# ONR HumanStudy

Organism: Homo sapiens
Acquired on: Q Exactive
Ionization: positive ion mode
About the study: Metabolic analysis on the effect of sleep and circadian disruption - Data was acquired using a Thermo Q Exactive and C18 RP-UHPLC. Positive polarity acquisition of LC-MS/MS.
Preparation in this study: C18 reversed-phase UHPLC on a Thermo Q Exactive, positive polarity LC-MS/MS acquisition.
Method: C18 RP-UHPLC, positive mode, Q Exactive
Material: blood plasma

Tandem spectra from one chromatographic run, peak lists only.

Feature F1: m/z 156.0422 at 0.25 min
BEGIN PEAKS
74.097 ... 0.19
75.100 ... 0.01
96.922 ... 0.01
96.969 ... 0.02
98.919 ... 0.01
110.071 ... 0.04
112.052 ... 0.02
130.063 ... 0.13
131.067 ... 0.01
156.042 ... 1.00
END PEAKS

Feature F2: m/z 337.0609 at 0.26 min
BEGIN PEAKS
80.948 ... 0.46
82.945 ... 0.35
90.977 ... 0.10
96.922 ... 0.93
98.919 ... 0.07
104.107 ... 0.05
132.003 ... 0.14
135.003 ... 0.04
138.053 ... 0.07
140.068 ... 0.13
146.019 ... 0.05
160.034 ... 0.05
162.050 ... 0.08
164.029 ... 0.05
164.930 ... 0.09
175.045 ... 0.08
176.065 ... 0.06
178.008 ... 0.05
203.077 ... 0.13
204.024 ... 0.25
217.055 ... 0.05
221.018 ... 0.06
221.087 ... 0.05
233.050 ... 0.06
247.066 ... 0.06
279.055 ... 0.15
280.090 ... 0.08
337.061 ... 1.00
END PEAKS

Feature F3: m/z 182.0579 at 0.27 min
BEGIN PEAKS
100.112 ... 0.02
125.021 ... 0.21
136.076 ... 0.01
140.068 ... 0.02
182.058 ... 1.00
END PEAKS

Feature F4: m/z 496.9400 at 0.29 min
BEGIN PEAKS
80.948 ... 0.28
82.945 ... 0.14
96.922 ... 0.06
98.920 ... 0.02
112.896 ... 0.08
114.893 ... 0.03
135.003 ... 0.03
138.907 ... 0.03
162.052 ... 0.02
164.930 ... 0.03
191.040 ... 0.04
196.868 ... 0.03
198.862 ... 0.05
199.990 ... 0.03
200.862 ... 0.02
203.053 ... 0.04
207.014 ... 0.06
254.827 ... 0.02
256.821 ... 0.02
353.028 ... 0.02
381.020 ... 0.15
382.029 ... 0.02
403.007 ... 1.00
404.010 ... 0.10
438.972 ... 0.02
460.966 ... 0.24
461.971 ... 0.03
462.963 ... 0.06
END PEAKS

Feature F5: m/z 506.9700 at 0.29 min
BEGIN PEAKS
80.948 ... 0.47
82.945 ... 0.20
96.922 ... 1.00
98.919 ... 0.22
112.896 ... 0.26
114.894 ... 0.09
135.005 ... 0.05
140.070 ... 0.05
191.043 ... 0.05
196.868 ... 0.04
198.865 ... 0.04
206.894 ... 0.08
207.017 ... 0.05
208.894 ... 0.07
254.828 ... 0.04
337.067 ... 0.04
359.044 ... 0.14
360.048 ... 0.08
375.020 ... 0.05
381.020 ... 0.04
397.004 ... 0.05
403.007 ... 0.40
404.018 ... 0.05
412.967 ... 0.07
434.956 ... 0.46
435.965 ... 0.03
460.964 ... 0.07
470.923 ... 0.07
END PEAKS

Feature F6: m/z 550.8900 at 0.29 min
BEGIN PEAKS
80.948 ... 0.47
82.945 ... 0.19
96.922 ... 0.63
98.919 ... 0.32
112.896 ... 1.00
114.893 ... 0.47
135.003 ... 0.16
191.040 ... 0.15
196.868 ... 0.09
198.866 ... 0.08
199.994 ... 0.04
254.827 ... 0.11
256.825 ... 0.09
269.051 ... 0.06
337.065 ... 0.04
359.043 ... 0.58
360.052 ... 0.08
375.017 ... 0.04
381.031 ... 0.15
382.035 ... 0.07
396.993 ... 0.26
403.008 ... 0.57
404.018 ... 0.10
418.982 ... 0.72
419.994 ... 0.09
476.940 ... 0.57
477.946 ... 0.12
478.937 ... 0.48
END PEAKS

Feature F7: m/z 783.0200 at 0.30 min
BEGIN PEAKS
80.948 ... 0.09
82.945 ... 0.02
96.922 ... 0.30
98.919 ... 0.09
104.108 ... 0.03
112.896 ... 1.00
114.893 ... 0.47
116.892 ... 0.05
164.031 ... 0.02
175.994 ... 0.01
177.028 ... 0.01
182.045 ... 0.01
191.040 ... 0.10
203.052 ... 0.10
207.017 ... 0.05
216.017 ... 0.02
219.028 ... 0.03
234.985 ... 0.01
315.078 ... 0.22
316.088 ... 0.02
331.057 ... 0.01
353.041 ... 0.02
403.008 ... 0.12
476.950 ... 0.01
485.309 ... 0.04
534.904 ... 0.02
END PEAKS

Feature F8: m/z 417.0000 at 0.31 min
BEGIN PEAKS
62.982 ... 0.04
96.922 ... 0.02
112.896 ... 0.01
132.003 ... 0.02
171.995 ... 0.01
199.991 ... 0.27
200.994 ... 0.01
204.024 ... 0.02
226.007 ... 0.01
255.032 ... 0.09
269.047 ... 0.05
295.024 ... 0.01
309.040 ... 0.02
323.019 ... 0.07
335.019 ... 0.02
337.035 ... 0.06
353.030 ... 0.02
359.043 ... 0.09
381.025 ... 1.00
382.028 ... 0.11
383.032 ... 0.01
END PEAKS

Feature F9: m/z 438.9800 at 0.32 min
BEGIN PEAKS
62.982 ... 0.04
80.948 ... 0.04
82.945 ... 0.01
96.922 ... 0.03
112.896 ... 0.01
132.066 ... 0.03
135.004 ... 0.02
150.977 ... 0.01
154.969 ... 0.14
160.060 ... 0.07
162.050 ... 0.03
164.932 ... 0.01
171.998 ... 0.01
191.042 ... 0.01
199.990 ... 0.04
234.985 ... 0.02
255.036 ... 0.02
258.979 ... 0.06
293.102 ... 0.05
294.103 ... 0.01
381.024 ... 0.14
382.033 ... 0.01
403.007 ... 1.00
404.010 ... 0.11
405.018 ... 0.01
END PEAKS

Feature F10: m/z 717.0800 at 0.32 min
BEGIN PEAKS
96.923 ... 0.07
112.896 ... 0.21
114.894 ... 0.08
132.004 ... 0.05
175.047 ... 0.03
199.991 ... 0.27
203.055 ... 0.08
203.079 ... 0.12
204.027 ... 0.06
255.033 ... 0.12
269.048 ... 0.18
287.062 ... 0.03
301.039 ... 0.03
315.046 ... 0.04
315.079 ... 1.00
316.087 ... 0.08
323.023 ... 0.03
331.059 ... 0.08
337.065 ... 0.17
353.039 ... 0.09
359.043 ... 0.51
360.051 ... 0.04
375.020 ... 0.06
381.025 ... 0.82
382.029 ... 0.15
403.007 ... 0.28
404.017 ... 0.03
584.054 ... 0.02
END PEAKS

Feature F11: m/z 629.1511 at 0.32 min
BEGIN PEAKS
132.003 ... 0.02
138.053 ... 0.01
175.045 ... 0.01
203.077 ... 0.03
204.024 ... 0.07
217.056 ... 0.02
221.087 ... 0.02
233.050 ... 0.01
247.066 ... 0.02
279.055 ... 0.04
315.078 ... 0.15
316.082 ... 0.02
337.061 ... 1.00
338.064 ... 0.13
339.068 ... 0.01
END PEAKS

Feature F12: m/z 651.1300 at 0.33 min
BEGIN PEAKS
182.042 ... 0.02
199.991 ... 0.02
204.024 ... 0.01
257.074 ... 0.01
269.048 ... 0.06
287.058 ... 0.03
301.037 ... 0.02
315.079 ... 1.00
316.082 ... 0.13
317.084 ... 0.02
337.062 ... 0.01
359.043 ... 0.50
360.046 ... 0.06
END PEAKS
